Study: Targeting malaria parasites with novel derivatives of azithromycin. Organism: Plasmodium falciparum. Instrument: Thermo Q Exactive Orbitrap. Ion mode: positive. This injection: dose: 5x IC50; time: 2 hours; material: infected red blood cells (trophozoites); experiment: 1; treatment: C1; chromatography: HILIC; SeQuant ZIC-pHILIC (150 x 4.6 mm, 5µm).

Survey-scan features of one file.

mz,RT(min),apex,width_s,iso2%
337.897,15.78,3.6e4,4,-
299.941,15.78,3.6e4,7,-
180.904,15.78,3.2e4,5,-
321.923,15.78,2.8e4,4,-
300.059,15.78,2.6e4,7,-
294.855,15.80,8.9e4,8,-
400.148,15.80,4.8e4,6,-
278.881,15.80,4.3e4,3,-
142.948,15.80,3.2e4,4,-
392.287,15.80,3.2e4,14,-
309.058,15.82,9.3e4,12,-
310.829,15.82,8.0e4,6,-
430.787,15.82,5.5e4,3,-
414.813,15.82,4.3e4,5,-
275.171,15.82,4.0e4,6,-
204.006,15.82,3.0e4,7,-
187.144,15.82,3.0e4,7,-
365.206,15.82,2.7e4,5,-
462.349,15.83,3.9e4,6,-
286.043,15.83,3.6e4,3,-
156.102,15.83,3.5e4,10,-
417.138,15.83,3.5e4,7,-
143.091,15.83,3.1e4,5,-
262.103,15.85,1.5e5,6,-
490.808,15.85,6.8e4,6,-
351.751,15.85,4.3e4,5,-
588.784,15.85,4.2e4,5,-
393.312,15.85,4.0e4,11,-
412.804,15.85,3.9e4,5,-
88.076,15.85,3.6e4,6,-
604.758,15.85,3.6e4,4,-
214.917,15.85,3.5e4,5,-
528.763,15.85,3.4e4,7,-
784.737,15.85,3.2e4,4,-
686.758,15.85,3.0e4,5,-
408.805,15.85,2.8e4,10,-
148.060,15.87,1.1e5,14,-
176.962,15.87,1.1e5,9,-
256.899,15.87,8.1e4,10,-
506.783,15.87,6.3e4,7,-
354.875,15.87,6.0e4,6,-
452.852,15.87,5.7e4,7,-
212.078,15.87,5.4e4,11,-
468.826,15.87,5.4e4,9,-
215.094,15.87,4.6e4,20,-
134.117,15.87,3.5e4,15,-
120.065,15.87,3.4e4,13,-
131.118,15.87,3.1e4,13,-
324.059,15.88,5.1e4,12,-
146.980,15.88,4.3e4,31,-
288.129,15.88,4.1e4,5,-
332.257,15.88,3.8e4,10,-
702.736,15.88,3.6e4,3,-
648.804,15.88,3.2e4,6,-
550.829,15.88,3.1e4,10,-
148.097,15.88,2.8e4,10,-
167.053,15.88,2.7e4,11,-
142.589,15.90,1.8e5,33,-
464.517,15.90,5.2e4,10,-
342.265,15.90,4.7e4,10,-
312.217,15.90,4.0e4,15,-
566.802,15.90,3.9e4,5,-
252.144,15.90,3.8e4,7,-
462.850,15.90,3.0e4,5,-
664.775,15.90,2.8e4,7,-
113.335,15.91,3.3e4,55,-
230.247,15.91,3.0e4,5,-
340.092,15.91,2.7e4,37,-
293.098,15.93,8.3e4,33,-
492.772,15.93,7.7e4,27,-
259.620,15.93,6.7e4,7,-
212.058,15.93,5.7e4,14,-
476.798,15.93,4.1e4,13,-
114.055,15.93,3.4e4,9,-
172.097,15.93,2.9e4,12,-
299.712,15.93,2.5e4,7,-
454.816,15.95,1.1e5,25,-
336.048,15.95,2.5e4,11,-
212.122,15.98,3.8e4,10,-
345.140,15.98,3.7e4,5,-
453.429,15.98,3.3e4,8,-
104.107,15.98,3.1e4,17,-
438.842,15.98,2.9e4,17,-
190.086,15.98,2.6e4,29,-
997.800,15.99,5.7e4,9,-
140.011,15.99,5.4e4,13,-
277.730,15.99,4.2e4,4,-
433.886,15.99,3.5e4,16,-
507.918,16.01,1.3e5,13,-
213.987,16.01,9.1e4,12,-
801.847,16.01,7.0e4,11,-
234.917,16.01,6.8e4,26,-
724.800,16.01,4.8e4,20,-
698.543,16.01,3.1e4,5,-
248.088,16.02,1.9e5,18,-
136.940,16.02,1.8e5,25,-
409.941,16.02,1.4e5,13,-
296.029,16.02,1.2e5,12,-
311.964,16.02,1.1e5,11,-
120.966,16.02,9.7e4,24,-
626.823,16.02,6.6e4,19,-
899.824,16.02,6.2e4,13,-
198.965,16.02,5.9e4,7,-
703.871,16.02,5.4e4,13,-
686.845,16.02,5.0e4,9,-
514.838,16.02,4.6e4,8,-
336.099,16.02,3.2e4,11,-
389.132,16.04,1.8e5,15,-
416.860,16.04,1.4e5,15,-
528.846,16.04,8.8e4,20,-
588.868,16.04,7.3e4,11,-
183.065,16.04,6.4e4,26,-
148.039,16.04,6.4e4,63,-
822.776,16.04,6.1e4,15,-
413.791,16.04,6.0e4,9,-
340.315,16.04,5.1e4,32,-
277.179,16.04,4.6e4,9,-
250.188,16.04,3.8e4,10,-
122.081,16.04,3.6e4,10,-
186.124,16.04,3.3e4,6,-
376.979,16.04,2.9e4,8,-
490.891,16.06,1.3e5,11,-
605.896,16.06,9.5e4,11,-
1095.775,16.06,5.7e4,11,-
357.028,16.06,5.4e4,11,-
1193.754,16.06,5.0e4,10,-
342.265,16.06,4.7e4,22,-
227.156,16.06,3.3e4,55,-
203.107,16.06,2.9e4,15,-
336.894,16.07,4.0e4,17,-
784.821,16.07,3.0e4,11,-
227.131,16.07,2.6e4,17,-
218.943,16.09,7.9e4,23,-
332.893,16.09,7.6e4,28,-
162.076,16.09,3.4e4,5,-
278.063,16.09,3.4e4,8,-
340.804,16.09,3.3e4,20,-
310.243,16.09,2.6e4,18,-
200.076,16.10,1.2e5,21,-
430.867,16.10,8.5e4,26,-
414.898,16.10,7.8e4,23,-
340.191,16.10,7.4e4,6,-
453.410,16.10,6.3e4,318,-
340.340,16.10,5.9e4,5,-
212.061,16.10,5.6e4,6,-
227.199,16.10,5.3e4,325,-
212.135,16.10,4.9e4,5,-
165.055,16.10,4.5e4,7,-
256.927,16.10,4.4e4,18,-
221.117,16.10,3.4e4,13,-
294.206,16.10,3.3e4,15,-
318.202,16.10,3.2e4,5,-
98.987,16.10,2.5e4,13,-
298.096,16.12,1.9e5,20,-
302.565,16.12,6.2e4,4,-
289.162,16.12,3.1e4,11,-
326.281,16.12,2.5e4,8,-
343.306,16.13,1.0e5,52,-
599.401,16.13,3.7e4,17,-
100.039,16.13,3.4e4,5,-
1018.728,16.13,3.3e4,10,-
151.096,16.13,3.2e4,5,-
124.016,16.13,3.0e4,11,-
141.114,16.13,2.9e4,10,-
331.755,16.15,1.0e5,51,-
920.753,16.15,4.2e4,20,-
102.055,16.15,4.0e4,8,-
136.062,16.15,3.7e4,15,-
178.123,16.15,2.8e4,40,-
414.291,16.15,2.8e4,6,-
412.797,16.15,2.6e4,13,-
464.767,16.17,5.0e4,6,-
171.149,16.18,5.4e4,24,-
173.128,16.18,2.9e4,9,-
443.135,16.18,2.7e4,15,-
221.077,16.20,1.9e5,13,-
212.129,16.20,4.7e4,10,-
310.087,16.20,4.0e4,12,-
340.203,16.20,3.7e4,8,-
545.045,16.20,2.8e4,11,-
360.140,16.20,2.6e4,7,-
112.051,16.20,2.6e4,11,-
324.059,16.21,1.1e5,13,-
280.162,16.21,3.6e4,5,-
325.160,16.21,3.6e4,12,-
146.081,16.21,3.4e4,5,-
476.202,16.23,5.8e4,15,-
485.023,16.23,3.4e4,12,-
227.138,16.23,3.1e4,6,-
453.240,16.23,2.8e4,6,-
648.802,16.23,2.7e4,5,-
475.203,16.25,1.0e5,12,-
860.732,16.25,3.5e4,12,-
213.178,16.25,3.4e4,9,-
1056.685,16.25,3.0e4,9,-
212.078,16.26,6.0e4,20,-
452.359,16.26,4.9e4,23,-
475.324,16.26,4.7e4,15,-
664.778,16.26,4.4e4,14,-
132.102,16.26,3.1e4,19,-
